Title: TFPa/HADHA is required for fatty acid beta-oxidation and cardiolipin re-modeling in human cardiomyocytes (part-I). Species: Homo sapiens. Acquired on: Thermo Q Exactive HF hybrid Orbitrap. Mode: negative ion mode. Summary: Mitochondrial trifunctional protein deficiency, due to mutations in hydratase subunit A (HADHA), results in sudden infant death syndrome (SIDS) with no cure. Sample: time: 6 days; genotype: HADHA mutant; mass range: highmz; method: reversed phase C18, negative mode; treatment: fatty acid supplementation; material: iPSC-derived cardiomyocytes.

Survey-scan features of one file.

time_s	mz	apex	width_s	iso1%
517	1591.206	2.2e4	3	84
517	1713.137	2.0e4	3	-
517	1460.530	1.8e4	1	-
517	1639.941	7.9e4	7	-
517	1684.974	2.7e4	3	-
517	1652.181	2.7e4	3	-
517	1722.922	2.6e4	4	128
517	1295.872	2.5e4	7	-
517	1657.974	5.9e4	6	-
517	1729.974	3.2e4	5	-
517	1670.952	2.4e4	2	52
517	1747.963	2.0e4	2	-
517	1700.912	1.9e4	1	-
517	1681.955	3.2e4	3	-
518	1765.953	2.0e4	3	-
518	1440.992	1.4e5	5	-
518	1659.362	4.4e4	4	-
518	1623.990	3.5e4	2	-
518	1568.369	3.1e4	3	-
518	1268.852	3.0e4	2	92
518	1564.123	2.5e4	1	-
518	1707.929	2.2e4	2	-
518	1349.940	2.1e4	4	-
518	1588.962	2.1e4	2	-
518	1699.889	1.7e4	4	-
518	1541.351	4.5e4	4	46
518	1294.868	2.9e4	8	-
518	1518.926	2.1e4	4	-
518	1528.940	2.0e4	2	-
518	1569.951	1.7e4	4	-
519	1566.371	1.3e5	3	55
519	1658.361	3.4e4	3	-
519	1660.362	4.4e4	3	80
519	1544.945	3.0e4	7	-
519	1551.378	2.9e4	1	-
519	1583.396	2.1e4	3	-
519	1627.952	1.9e4	3	-
519	1657.362	2.1e4	3	-
519	1369.914	1.8e4	2	-
520	1407.972	7.3e4	6	72
520	1500.147	5.9e4	4	-
520	1347.933	4.6e4	6	-
520	1399.234	1.7e4	4	-
521	1545.976	6.2e4	4	100
521	1627.980	3.2e4	4	-
521	1668.950	2.8e4	7	-
521	1607.003	1.4e5	4	-
521	1608.977	1.2e5	4	74
521	1433.986	1.0e5	5	83
521	1395.930	7.8e4	6	83
521	1592.990	5.0e4	4	49
521	1688.002	4.8e4	4	110
521	1443.931	3.4e4	6	84
521	1681.984	3.2e4	5	96
521	1673.985	2.9e4	5	110
521	1628.993	2.7e4	3	-
521	1703.957	2.4e4	5	-
521	1559.122	2.2e4	10	-
521	1502.239	2.2e4	4	97
521	1279.102	2.0e4	4	-
521	1691.979	1.8e4	5	-
521	1705.961	1.7e4	3	-
521	1430.957	1.7e4	4	-
522	1485.978	1.0e5	6	88
522	1586.981	6.8e4	4	61
522	1663.964	4.2e4	4	-
522	1455.974	4.0e4	4	70
522	1639.923	3.7e4	4	-
522	1489.936	2.8e4	3	-
522	1629.973	2.5e4	3	-
522	1502.789	2.0e4	3	-
522	1657.955	2.0e4	4	-
522	1400.230	1.7e4	4	68
522	1658.945	1.9e4	3	-
522	1608.000	1.0e5	4	-
522	1296.884	7.4e4	5	75
522	1599.985	7.3e4	4	-
522	1591.987	4.9e4	4	-
522	1479.904	3.9e4	4	99
522	1666.938	3.5e4	5	118
522	1504.129	3.1e4	1	-
522	1690.980	2.8e4	4	-
522	1709.975	1.9e4	3	-
522	1749.942	1.7e4	3	55
523	1501.786	2.1e4	4	-
523	1488.986	2.0e4	5	-
523	1564.887	2.0e4	2	-
523	1280.101	1.9e4	2	-
523	1270.868	5.0e4	6	68
523	1630.937	2.1e4	1	-
523	1484.930	1.7e4	4	-
524	1563.877	1.9e4	3	-
525	1551.936	4.9e4	3	-
525	1587.920	2.9e4	3	-
525	1507.920	1.3e5	5	-
525	1509.929	4.1e4	4	-
525	1483.989	2.4e4	2	-
525	1736.950	2.0e4	2	-
525	1620.930	1.7e4	2	-
525	1515.947	9.3e4	4	85
525	1508.919	7.1e4	4	-
525	1589.903	5.4e4	2	90
525	1310.860	4.2e4	4	-
525	1671.916	2.8e4	2	99
525	1286.859	2.7e4	1	-
526	1614.943	1.3e5	3	-
526	1510.950	9.6e4	4	69
526	1611.976	9.3e4	5	80
526	1605.959	7.6e4	2	58
526	1435.999	5.2e4	4	-
526	1597.956	5.1e4	2	82
526	1514.971	5.0e4	2	-
526	1634.958	4.7e4	3	-
526	1409.981	4.6e4	2	98
526	1645.941	4.2e4	2	-
526	1546.952	3.8e4	3	-
526	1695.944	3.7e4	1	95
526	1660.962	3.5e4	4	-
526	1651.177	3.0e4	2	-
526	1528.924	2.9e4	5	-
526	1629.926	2.1e4	3	121
526	1502.143	2.7e4	2	-
527	1626.969	3.4e4	3	-
527	1280.001	2.5e4	3	-
527	1602.012	2.3e4	2	-
527	1424.381	1.3e5	3	-
527	1640.002	9.9e4	2	-
527	1284.848	8.7e4	3	95
527	1431.001	7.5e4	5	-
527	1428.377	6.3e4	3	-
527	1655.952	6.2e4	4	-
527	1544.979	6.1e4	6	-
527	1705.972	5.3e4	4	96
527	1311.868	4.9e4	4	-
527	1222.912	4.1e4	5	-
527	1719.982	4.0e4	3	-
527	1463.474	3.7e4	3	-
527	1625.974	1.1e5	4	-
527	1609.946	7.1e4	2	-
527	1526.915	5.3e4	3	-
527	1452.332	5.0e4	2	-
528	1461.002	3.3e4	1	-
528	1223.910	3.3e4	6	-
528	1278.100	2.5e4	2	-
528	1423.374	1.1e5	3	-
528	1617.942	1.0e5	5	-
528	1633.968	9.9e4	7	-
528	1513.971	8.2e4	3	-
528	1459.004	7.3e4	7	-
528	1451.660	6.9e4	2	90
528	1458.464	6.7e4	3	-
528	1654.950	6.3e4	5	-
528	1499.154	6.3e4	4	-
528	1429.374	4.4e4	2	-
528	1444.183	4.3e4	2	-
528	1713.963	3.8e4	2	-
528	1452.272	1.3e5	5	-
528	1492.948	7.4e4	3	-
528	1474.196	5.9e4	4	-
528	1619.946	5.8e4	3	-
528	1571.950	1.2e5	5	66
528	1552.921	1.2e5	3	121
528	1523.986	9.7e4	9	-
528	1640.952	7.1e4	5	-
528	1593.927	5.3e4	2	-
528	1468.353	3.8e4	3	-
528	1700.966	2.1e4	2	-
529	1472.468	1.3e5	2	-
529	1613.936	1.2e5	7	-
529	1618.954	1.1e5	1	-
529	1639.983	1.0e5	3	-
529	1561.961	8.5e4	2	-
529	1568.943	8.3e4	3	108
529	1574.912	7.8e4	6	83
529	1527.921	6.0e4	4	-
529	1561.118	5.3e4	2	117
529	1529.944	3.7e4	2	-
529	1451.719	1.4e5	4	91
529	1615.942	1.2e5	7	-
529	1552.943	1.1e5	3	-
529	1600.017	1.0e5	2	96
529	1452.333	8.3e4	2	258
529	1436.977	7.8e4	3	108
529	1502.153	7.3e4	2	-
529	1475.197	7.2e4	4	-
529	1490.027	7.2e4	3	-
529	1591.894	7.1e4	4	-
529	1635.945	6.7e4	1	59
529	1474.468	5.7e4	3	-
529	1483.991	5.4e4	1	-
529	1560.113	2.7e4	5	-
530	1639.999	1.1e5	3	-
530	1575.972	5.5e4	4	-
530	1591.200	4.6e4	4	-
530	1503.145	3.9e4	5	-
530	1525.919	5.2e4	2	-
530	1699.945	4.9e4	3	-
530	1563.956	4.8e4	5	-
530	1505.915	2.5e4	1	-
531	1484.481	4.7e4	1	-
531	1565.955	3.4e4	3	-
531	1296.887	8.0e4	5	-
531	1567.955	7.0e4	1	-
531	1573.905	5.7e4	5	-
531	1610.943	5.2e4	5	-
531	1590.902	4.5e4	2	-
531	1660.969	4.5e4	3	-
531	1722.957	3.6e4	1	-
531	1270.868	3.3e4	5	-
531	1541.000	3.1e4	1	-
531	1714.956	3.1e4	1	-
531	1691.941	2.8e4	1	-
531	1509.931	2.3e4	2	-
531	1484.984	4.2e4	2	-
531	1707.964	3.0e4	1	-
531	1640.960	1.1e5	2	76
531	1415.990	4.7e4	2	-
531	1656.949	4.2e4	4	-
531	1720.983	4.1e4	2	-
531	1636.942	4.0e4	2	-
531	1666.980	4.0e4	1	-
531	1594.937	3.4e4	4	-
531	1563.122	2.8e4	5	-
531	1252.962	2.8e4	3	-
531	1697.927	2.5e4	4	109
531	1388.964	2.1e4	1	-
532	1575.988	1.0e5	2	-
532	1616.915	9.6e4	2	97
532	1659.975	6.1e4	1	-
532	1278.977	6.1e4	1	79
532	1653.943	5.4e4	5	-
532	1679.962	5.2e4	1	-
532	1597.964	4.4e4	2	77
532	1700.945	4.4e4	1	-
532	1478.232	4.1e4	5	-
532	1662.967	3.1e4	2	-
532	1464.990	3.1e4	1	-
532	1713.957	2.9e4	1	-
532	1399.231	2.7e4	1	-
533	1661.964	3.5e4	3	-
533	1606.978	2.7e4	6	-
533	1671.925	1.7e4	2	-
533	1433.986	1.4e5	5	91
533	1567.981	9.3e4	7	88
533	1639.968	8.4e4	5	-
533	1657.988	6.9e4	4	-
533	1649.983	5.1e4	7	-
533	1564.990	5.0e4	7	-
533	1477.790	4.3e4	3	98
533	1662.945	3.4e4	2	-
533	1479.192	3.4e4	3	-
533	1609.935	3.3e4	1	-
533	1373.948	2.8e4	5	-
533	1565.965	2.2e4	2	-
533	1602.930	2.2e4	1	-
533	1716.946	2.1e4	3	-
533	1674.880	2.1e4	2	-
533	1416.990	2.1e4	1	-
533	1739.970	2.0e4	1	-
533	1735.955	2.0e4	2	-
533	1779.952	1.9e4	2	-
533	1595.950	1.9e4	3	-
533	1387.964	1.9e4	2	-
533	1652.975	1.9e4	1	-
533	1696.941	1.8e4	2	-
533	1726.963	1.8e4	5	-
533	1691.934	1.7e4	3	-
533	1486.006	3.2e4	2	-
533	1299.904	2.0e4	3	-
533	1555.046	1.8e4	1	-
534	1600.924	2.1e4	2	-
534	1618.913	3.5e4	3	-
534	1658.991	4.7e4	5	-
534	1603.981	4.7e4	6	98
534	1569.991	4.2e4	4	32
534	1724.938	2.5e4	1	93
534	1681.962	2.2e4	3	93
534	1601.933	2.0e4	3	-
534	1685.978	1.7e4	2	101
534	1562.982	8.9e4	7	77
534	1521.975	8.8e4	6	97
534	1576.987	8.6e4	5	-
534	1413.980	8.5e4	6	107
534	1664.009	7.7e4	5	92
534	1650.989	5.2e4	5	56
534	1642.936	4.8e4	4	120
534	1615.914	4.8e4	4	-
534	1483.997	4.3e4	6	-
534	1679.974	3.4e4	4	-
534	1667.979	3.3e4	5	72
534	1517.965	3.1e4	4	48
534	1598.973	2.9e4	4	-
534	1563.120	2.6e4	2	-
534	1669.955	2.3e4	7	66
534	1464.995	2.3e4	5	-
534	1477.839	2.2e4	3	93
534	1620.944	2.1e4	2	-
534	1374.952	2.1e4	4	-
534	1731.986	1.8e4	4	105
534	1273.888	1.8e4	1	-
535	1462.001	1.3e5	7	-
535	1442.004	1.0e5	6	34
535	1666.009	4.4e4	4	-
535	1485.004	2.7e4	5	116
535	1323.904	1.9e4	2	-
535	1748.978	1.8e4	3	-
535	1724.952	1.7e4	3	-
535	1745.999	1.7e4	2	84
536	1463.994	4.7e4	7	-
536	1608.002	2.1e4	2	-
537	1621.403	1.4e5	4	69
537	1462.991	9.0e4	7	-
537	1410.992	5.9e4	6	-
537	1487.021	2.2e4	7	-
537	1432.976	1.9e4	6	-
538	1617.404	1.2e5	3	152
538	1614.370	6.5e4	4	58
538	1641.391	6.2e4	3	47
538	1735.382	3.2e4	3	55
539	1607.375	1.4e5	4	-
539	1436.003	8.8e4	10	-
539	1487.997	6.2e4	6	91
539	1609.023	5.1e4	6	-
539	1350.953	4.0e4	6	46
539	1624.400	2.9e4	3	-
539	1458.989	2.6e4	7	-
539	1547.991	2.5e4	7	103
539	1731.382	2.2e4	4	154
539	1601.993	1.7e4	5	-
539	1616.371	1.6e4	4	-
539	1431.969	2.2e4	5	-
539	1271.874	1.7e4	5	-
539	1690.020	1.7e4	5	-
539	1594.007	2.0e4	4	78
540	1409.988	6.5e4	6	-
540	1608.021	5.0e4	6	-
540	1611.994	3.8e4	6	52
540	1349.950	4.5e4	6	-
541	1437.008	6.6e4	10	-
541	1610.994	3.9e4	6	-
541	1610.017	3.1e4	6	-
541	1457.986	2.9e4	9	-
541	1691.026	1.7e4	6	-
542	1398.950	5.1e4	8	-
543	1492.038	1.9e4	4	-
544	1397.947	6.5e4	7	-
544	1552.032	3.8e4	4	-
544	1532.058	3.5e4	8	-
544	1413.003	3.0e4	4	-
544	1482.919	2.3e4	3	-
544	1566.896	2.3e4	3	81
544	1493.042	2.2e4	3	-
544	1445.946	2.0e4	6	100
544	1504.146	1.8e4	3	-
545	1507.936	1.1e5	5	106
545	1471.961	8.4e4	8	84
545	1517.965	5.9e4	5	-
545	1512.968	5.7e4	4	-
545	1614.996	5.0e4	4	-
545	1412.002	4.0e4	6	-
545	1502.155	3.9e4	6	-
545	1590.937	3.6e4	4	-
545	1607.970	3.2e4	6	91
545	1481.918	2.8e4	4	-
545	1378.976	2.6e4	7	-
545	1483.918	2.0e4	4	67
545	1679.968	2.0e4	4	-
545	1642.000	1.9e4	1	-
545	1629.963	1.8e4	5	-
545	1637.966	1.7e4	1	-
546	1438.013	5.3e4	7	62
546	1518.970	4.9e4	4	-
546	1296.886	3.6e4	3	-
546	1405.995	3.1e4	6	-
546	1599.968	3.6e4	7	-
546	1693.955	1.9e4	2	71
546	1550.921	1.8e4	3	-
546	1506.952	2.1e4	1	-
546	1681.968	1.7e4	6	-
546	1404.991	1.2e5	5	-
546	1531.968	1.2e5	5	125
546	1544.985	1.2e5	6	37
546	1640.007	1.0e5	6	-
546	1509.936	9.6e4	5	57
546	1553.975	7.3e4	6	-
546	1615.958	6.4e4	7	120
546	1613.993	6.2e4	5	-
546	1272.884	5.0e4	4	72
546	1554.959	4.9e4	5	-
546	1513.974	4.9e4	4	50
546	1454.800	4.8e4	6	-
546	1591.911	4.7e4	6	105
546	1573.965	3.9e4	7	-
546	1500.152	3.7e4	6	-
546	1454.843	3.6e4	6	-
546	1589.940	3.4e4	3	-
546	1609.968	2.9e4	6	-
546	1665.974	2.6e4	4	-
546	1701.961	2.6e4	6	70
546	1610.948	2.4e4	5	106
